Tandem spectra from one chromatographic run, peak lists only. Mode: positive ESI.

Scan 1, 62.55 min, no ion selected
TALL (30-100%) at m/z 818.67 818.40 817.30 817.04 816.16 815.20.
MEDIUM (5-30%) at m/z 989.80 950.50 944.20 921.30 915.20 897.50 843.40 817.50 815.55 805.10 798.00.

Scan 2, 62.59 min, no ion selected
TALL (30-100%) at m/z 817.24 817.03 816.76 816.30 815.93 815.75.
MEDIUM (5-30%) at m/z 898.80 818.30 817.65 815.50 815.30 776.80 534.70.

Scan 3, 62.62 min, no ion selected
TALL (30-100%) at m/z 817.04 816.29 816.00 815.70.
MEDIUM (5-30%) at m/z 1081.40 1003.40 915.90 903.00 899.90 842.00 821.80 818.40 818.20 817.33 816.80 815.55 814.90 797.60 492.70.

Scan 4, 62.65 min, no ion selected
TALL (30-100%) at m/z 817.47 817.20 817.03 816.70 816.09 815.95.
MEDIUM (5-30%) at m/z 900.00 872.10 821.00 818.10 816.50 815.65 815.10 755.40.

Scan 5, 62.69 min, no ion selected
TALL (30-100%) at m/z 817.45 817.13 816.75 816.47 816.10 815.00 798.00 577.50.

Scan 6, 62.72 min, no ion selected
TALL (30-100%) at m/z 901.50 818.00 817.60 817.20 817.00 816.80 816.60 816.34 816.15 815.90 815.50.

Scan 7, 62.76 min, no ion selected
TALL (30-100%) at m/z 818.10 817.43 817.15 816.20 815.87 815.80.
MEDIUM (5-30%) at m/z 994.20 841.40 818.30 816.80 815.30 815.00 569.00.

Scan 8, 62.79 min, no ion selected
TALL (30-100%) at m/z 975.20 825.20 817.90 817.30 817.00 816.30 815.87 815.60.

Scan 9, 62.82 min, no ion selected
TALL (30-100%) at m/z 950.40 912.00 819.40 817.03 816.95 816.60 816.15 815.90 815.70 815.50.

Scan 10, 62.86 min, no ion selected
TALL (30-100%) at m/z 896.80 871.20 819.10 818.30 817.80 817.20 817.00 816.03 815.88 815.50 815.10 636.30.

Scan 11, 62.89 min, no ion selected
TALL (30-100%) at m/z 930.90 818.20 817.50 817.20 816.60 816.22 816.02 815.70 815.35 565.80.

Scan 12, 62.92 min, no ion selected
TALL (30-100%) at m/z 1081.50 948.00 849.30 817.20 817.00 816.75 816.50 816.30 816.10.

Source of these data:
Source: Homo sapiens
Instrument: ABI Sciex 4000 QTrap
Study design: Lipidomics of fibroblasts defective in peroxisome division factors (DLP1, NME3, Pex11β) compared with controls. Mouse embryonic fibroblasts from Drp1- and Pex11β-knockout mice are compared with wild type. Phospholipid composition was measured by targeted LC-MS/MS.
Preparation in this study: Bligh and Dyer lipid extraction from 50 µg cell protein with PC and PE internal standards; reversed-phase C18 ( Acquity BEH) LC on ABI Sciex 4000 QTrap with neutral loss, precursor ion scan and MRM.
Run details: method: reversed phase, PC detection; material: cultured human fibroblasts; chromatography: Reversed phase; Aquity BEH C18 (150 × 1.0 mm, 1.7 μm)
Project: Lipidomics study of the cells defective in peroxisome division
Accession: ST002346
